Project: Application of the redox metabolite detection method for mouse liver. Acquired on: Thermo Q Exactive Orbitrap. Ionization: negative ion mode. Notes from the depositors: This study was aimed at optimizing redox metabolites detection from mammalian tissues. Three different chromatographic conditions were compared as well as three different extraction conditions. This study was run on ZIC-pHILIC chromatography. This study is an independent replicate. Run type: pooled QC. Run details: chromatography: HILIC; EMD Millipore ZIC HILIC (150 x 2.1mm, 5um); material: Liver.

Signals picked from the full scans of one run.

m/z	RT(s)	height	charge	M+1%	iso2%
551.068	564	3.7e4	-	-	-
116.072	564	3.5e4	-	-	-
210.038	564	3.2e4	-	-	-
459.327	564	3.1e4	-	-	-
173.082	564	2.9e4	-	-	-
116.035	564	2.7e4	-	-	-
212.075	564	2.7e4	-	-	-
187.061	564	2.4e4	-	-	-
682.132	564	2.3e4	1	30	-
125.061	564	2.1e4	-	-	-
247.982	564	2.0e4	-	-	-
369.019	566	5.0e4	-	-	-
96.009	566	3.1e4	-	-	-
213.143	566	2.8e4	-	-	-
223.076	566	2.1e4	-	-	-
249.171	566	2.0e4	-	-	-
341.109	567	3.4e4	-	-	-
295.885	567	8.7e4	-	-	-
96.977	567	8.5e4	-	-	-
397.018	567	5.8e4	-	-	-
221.182	567	3.3e4	-	-	-
685.137	567	3.1e4	-	-	-
276.992	567	3.0e4	-	-	-
269.964	567	2.9e4	-	-	-
140.966	567	2.8e4	-	-	-
90.028	567	2.4e4	-	-	-
375.024	567	1.9e4	-	-	-
257.982	569	1.6e5	-	-	-
324.094	569	1.6e5	1	18	-
359.043	569	1.2e5	-	-	-
426.938	569	5.7e4	-	-	-
162.960	569	5.4e4	-	-	-
364.992	569	4.2e4	-	-	-
259.984	569	3.5e4	-	-	-
123.056	569	3.0e4	-	-	-
262.907	569	2.5e4	-	-	-
140.035	569	2.5e4	-	-	-
107.934	569	2.4e4	-	-	-
86.000	569	2.0e4	-	-	-
363.999	569	1.9e4	-	-	-
260.992	569	1.8e4	-	-	-
297.883	570	6.5e4	-	-	-
348.025	570	1.1e5	1	18	-
122.968	570	8.6e4	-	-	-
228.932	570	8.3e4	-	-	-
228.205	570	3.8e4	-	-	-
430.994	570	3.2e4	-	-	-
277.145	570	2.7e4	-	-	-
125.097	570	2.4e4	-	-	-
126.020	570	2.2e4	-	-	-
114.936	570	2.1e4	-	-	-
207.139	570	2.0e4	-	-	-
80.012	570	1.9e4	-	-	-
222.915	572	7.6e4	-	-	-
206.950	572	5.2e4	-	-	-
226.997	572	2.6e4	-	-	-
266.151	572	2.0e4	-	-	-
244.906	572	1.9e4	-	-	-
221.118	572	1.8e4	-	-	-
188.939	573	7.9e4	-	-	-
391.001	573	4.3e4	-	-	-
258.921	573	3.4e4	-	-	-
142.999	573	2.8e4	-	-	-
192.043	573	2.7e4	-	-	-
453.990	573	2.4e4	-	-	-
150.978	573	2.3e4	-	-	-
355.050	573	2.2e4	-	-	-
298.914	573	2.1e4	-	-	-
159.103	573	2.1e4	-	-	-
416.948	573	2.1e4	-	-	-
353.042	573	2.1e4	-	-	-
487.029	574	3.7e4	-	-	-
166.029	575	7.3e4	-	-	-
204.913	575	4.0e4	-	-	-
116.080	575	3.8e4	-	-	-
154.087	575	3.7e4	-	-	-
180.958	575	3.2e4	-	-	-
173.958	575	2.6e4	-	-	-
369.029	575	2.5e4	-	-	-
125.900	575	2.4e4	-	-	-
246.930	575	2.1e4	-	-	-
162.093	575	2.1e4	-	-	-
233.191	575	2.1e4	-	-	-
308.981	575	2.0e4	-	-	-
130.015	575	1.9e4	-	-	-
366.042	575	1.9e4	-	-	-
321.131	575	1.9e4	-	-	-
238.932	576	4.5e4	-	-	-
465.047	576	4.3e4	-	-	-
184.968	576	3.3e4	-	-	-
152.035	576	3.1e4	-	-	-
313.985	576	2.9e4	-	-	-
307.968	576	2.7e4	-	-	-
159.066	576	2.5e4	-	-	-
129.039	578	3.2e4	-	-	-
186.026	578	2.7e4	-	-	-
379.957	578	2.0e4	-	-	-
165.997	578	1.8e4	-	-	-
302.002	579	3.6e4	-	-	-
145.014	579	1.6e5	-	-	-
202.004	579	6.7e4	-	-	-
280.021	579	5.7e4	-	-	-
162.960	579	5.2e4	-	-	-
337.063	579	4.6e4	-	-	-
137.967	579	3.6e4	-	-	-
103.999	579	3.4e4	-	-	-
241.996	579	3.2e4	-	-	-
229.959	579	3.2e4	-	-	-
544.070	579	3.1e4	-	-	-
188.963	579	2.9e4	-	-	-
522.089	579	2.8e4	-	-	-
163.113	579	2.8e4	-	-	-
184.002	579	2.8e4	-	-	-
326.043	579	2.5e4	-	-	-
158.944	579	2.5e4	-	-	-
179.989	579	2.4e4	-	-	-
226.018	579	2.4e4	-	-	-
294.180	579	2.4e4	-	-	-
337.078	579	2.3e4	-	-	-
173.118	579	2.0e4	-	-	-
250.948	579	1.9e4	-	-	-
315.081	580	7.3e4	-	-	-
208.020	581	1.4e5	-	-	-
351.057	581	1.3e5	-	-	-
104.035	581	1.3e5	-	-	-
273.992	581	6.6e4	-	-	-
174.041	581	6.2e4	-	-	-
232.925	581	4.3e4	-	-	-
335.074	581	2.6e4	-	-	-
328.925	581	2.4e4	-	-	-
236.174	581	2.4e4	-	-	-
262.153	581	1.9e4	-	-	-
336.899	581	1.8e4	-	-	-
346.072	582	2.5e4	-	-	-
96.977	582	1.0e5	-	-	-
152.060	582	5.3e4	-	-	-
560.082	582	3.1e4	-	-	-
223.134	582	2.7e4	-	-	-
218.031	582	2.0e4	-	-	-
250.020	582	1.9e4	-	-	-
244.906	582	1.8e4	-	-	-
74.025	584	7.4e4	-	-	-
236.031	584	5.3e4	-	-	-
127.076	584	4.6e4	-	-	-
123.009	584	2.9e4	-	-	-
167.038	584	2.2e4	-	-	-
307.115	584	2.1e4	-	-	-
301.066	584	2.0e4	-	-	-
266.940	584	1.9e4	-	-	-
464.991	584	1.8e4	-	-	-
547.019	585	1.1e5	-	-	-
527.032	585	2.9e4	-	-	-
423.030	585	2.7e4	-	-	-
569.002	585	3.2e4	-	-	-
94.993	585	3.0e4	-	-	-
262.093	585	2.7e4	-	-	-
168.013	585	2.3e4	-	-	-
503.016	585	2.2e4	-	-	-
159.030	585	1.9e4	-	-	-
351.094	585	1.9e4	-	-	-
557.081	585	1.8e4	-	-	-
506.053	587	8.4e4	-	-	-
545.065	587	6.9e4	-	-	-
247.093	587	5.4e4	-	-	-
227.072	587	4.9e4	-	-	-
183.103	587	2.8e4	-	-	-
340.204	587	2.7e4	-	-	-
260.071	587	2.6e4	-	-	-
188.057	587	2.5e4	-	-	-
220.065	587	2.5e4	-	-	-
548.022	587	2.4e4	-	-	-
498.043	587	2.4e4	-	-	-
225.186	587	2.3e4	-	-	-
162.092	587	2.2e4	-	-	-
94.030	587	2.0e4	-	-	-
340.042	588	2.1e4	-	-	-
129.092	588	1.8e5	-	-	-
382.045	588	1.2e5	2	28	-
156.030	588	8.6e4	-	-	-
580.048	588	6.6e4	1	15	-
218.067	588	6.0e4	-	-	-
154.012	588	5.8e4	-	-	-
278.529	588	4.5e4	-	-	-
137.041	588	3.5e4	-	-	-
197.057	588	3.4e4	-	-	-
112.040	588	3.2e4	-	-	-
541.003	588	3.2e4	1	49	-
152.012	588	3.0e4	-	-	-
390.548	588	2.4e4	-	-	-
412.065	588	2.3e4	-	-	-
86.025	588	2.3e4	-	-	-
286.051	588	2.0e4	-	-	-
197.155	588	2.0e4	-	-	-
257.981	590	1.2e5	1	15	28
570.998	590	9.4e4	-	-	-
686.125	590	4.8e4	1	36	-
320.357	590	4.7e4	3	30	-
133.034	590	4.0e4	-	-	-
122.985	590	3.6e4	-	-	-
435.545	590	3.2e4	-	-	-
